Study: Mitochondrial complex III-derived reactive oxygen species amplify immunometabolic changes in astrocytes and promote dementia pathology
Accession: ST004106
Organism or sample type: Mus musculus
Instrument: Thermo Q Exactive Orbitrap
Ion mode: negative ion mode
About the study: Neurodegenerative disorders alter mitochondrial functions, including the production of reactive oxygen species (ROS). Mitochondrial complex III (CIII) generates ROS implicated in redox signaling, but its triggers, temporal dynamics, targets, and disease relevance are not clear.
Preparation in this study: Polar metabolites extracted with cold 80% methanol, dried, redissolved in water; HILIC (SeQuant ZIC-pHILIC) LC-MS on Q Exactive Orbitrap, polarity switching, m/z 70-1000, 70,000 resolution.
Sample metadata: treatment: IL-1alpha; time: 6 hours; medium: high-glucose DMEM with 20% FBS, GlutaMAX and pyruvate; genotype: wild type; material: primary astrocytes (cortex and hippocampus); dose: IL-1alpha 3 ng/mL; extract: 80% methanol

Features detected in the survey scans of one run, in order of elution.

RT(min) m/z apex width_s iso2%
13.31 155.035 2.9e4 206 -
13.33 126.031 1.1e5 259 -
13.33 587.029 6.6e4 13 -
13.33 135.031 6.1e4 17 -
13.33 735.401 5.5e4 16 -
13.33 746.893 4.7e4 21 -
13.33 225.985 4.7e4 14 -
13.33 119.025 3.6e4 295 -
13.33 566.462 2.7e4 13 -
13.35 176.981 1.0e5 156 -
13.35 636.925 5.4e4 18 -
13.35 655.468 5.2e4 9 -
13.35 782.980 5.2e4 11 -
13.35 227.015 4.9e4 270 -
13.35 241.989 3.1e4 9 -
13.35 116.043 2.8e4 62 -
13.35 143.054 2.8e4 62 -
13.37 647.916 1.2e5 25 -
13.37 685.007 9.9e4 17 -
13.37 138.031 6.4e4 215 -
13.37 358.947 5.5e4 9 -
13.37 421.425 5.2e4 16 -
13.37 165.030 4.3e4 183 -
13.37 198.899 3.8e4 26 -
13.37 133.041 3.1e4 7 -
13.39 165.019 1.6e5 16 -
13.39 454.976 1.1e5 14 -
13.39 704.455 4.4e4 15 -
13.39 226.002 3.3e4 10 -
13.39 199.072 2.8e4 10 -
13.39 173.045 2.5e4 20 -
13.41 354.838 6.0e4 29 -
13.41 194.955 5.9e4 15 -
13.41 346.056 2.9e4 14 -
13.41 134.025 2.7e4 10 -
13.43 147.020 8.4e4 274 -
13.43 158.082 7.5e4 297 -
13.43 287.995 6.9e4 35 -
13.43 200.986 4.5e4 21 -
13.43 152.046 4.0e4 287 -
